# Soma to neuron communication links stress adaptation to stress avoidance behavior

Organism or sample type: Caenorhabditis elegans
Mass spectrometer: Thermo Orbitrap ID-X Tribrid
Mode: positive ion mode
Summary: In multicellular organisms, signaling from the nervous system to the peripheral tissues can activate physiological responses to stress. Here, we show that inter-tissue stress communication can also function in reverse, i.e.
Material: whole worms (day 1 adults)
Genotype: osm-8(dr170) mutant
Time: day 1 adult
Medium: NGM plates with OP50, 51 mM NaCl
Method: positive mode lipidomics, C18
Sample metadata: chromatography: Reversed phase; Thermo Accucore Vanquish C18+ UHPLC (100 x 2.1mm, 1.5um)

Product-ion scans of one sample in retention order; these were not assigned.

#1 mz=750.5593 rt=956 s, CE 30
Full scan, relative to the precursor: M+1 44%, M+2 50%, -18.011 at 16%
193.5636|62,140.8376|64,88.1119|999

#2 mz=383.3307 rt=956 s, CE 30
383.3305|999,330.6000|183,297.1312|180,169.7575|182,146.7330|170,140.3680|174,104.3742|188,89.5149|164,75.4803|205,62.1705|202,60.2941|194,58.0173|187,51.8847|170,51.2737|194

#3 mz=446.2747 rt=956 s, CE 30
222.5277|301,88.1120|999,88.0033|307

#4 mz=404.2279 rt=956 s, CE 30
397.6613|373,220.5185|384,142.8313|317,117.2504|348,111.3119|343,94.8521|348,88.1121|999

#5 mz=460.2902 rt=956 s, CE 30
383.3144|604,171.9338|254,159.0652|999,100.8974|266,88.1122|392

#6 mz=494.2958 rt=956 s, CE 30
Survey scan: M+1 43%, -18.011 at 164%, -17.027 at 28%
429.8735|928,194.4210|830,159.3598|999,152.0338|873,109.7990|845,100.7685|918,64.4092|973,63.2028|890,61.2951|836,55.7522|879

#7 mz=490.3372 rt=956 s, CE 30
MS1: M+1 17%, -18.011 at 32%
392.1961|345,341.0447|338,302.1129|317,193.0628|342,88.1120|999,88.0705|288

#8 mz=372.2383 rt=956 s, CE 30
311.9617|311,102.1274|316,100.1120|291,88.1121|999,59.0605|314

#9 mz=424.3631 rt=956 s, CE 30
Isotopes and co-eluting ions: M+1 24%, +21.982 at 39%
387.8092|567,89.0597|999,88.7293|535,81.1459|514,80.7655|487,61.6460|561,53.7075|570

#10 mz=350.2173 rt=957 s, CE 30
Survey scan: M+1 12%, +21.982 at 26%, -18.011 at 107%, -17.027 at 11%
285.7060|844,268.0671|773,221.3777|722,168.8727|999,118.5967|726,58.5418|747,50.1865|837

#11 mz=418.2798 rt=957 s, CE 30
116.1536|375,88.1119|999,86.9348|395,74.0963|414,59.0602|531,57.0731|321

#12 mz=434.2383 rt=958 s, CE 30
377.6803|349,295.8986|363,252.0281|368,88.1120|999,74.0965|424
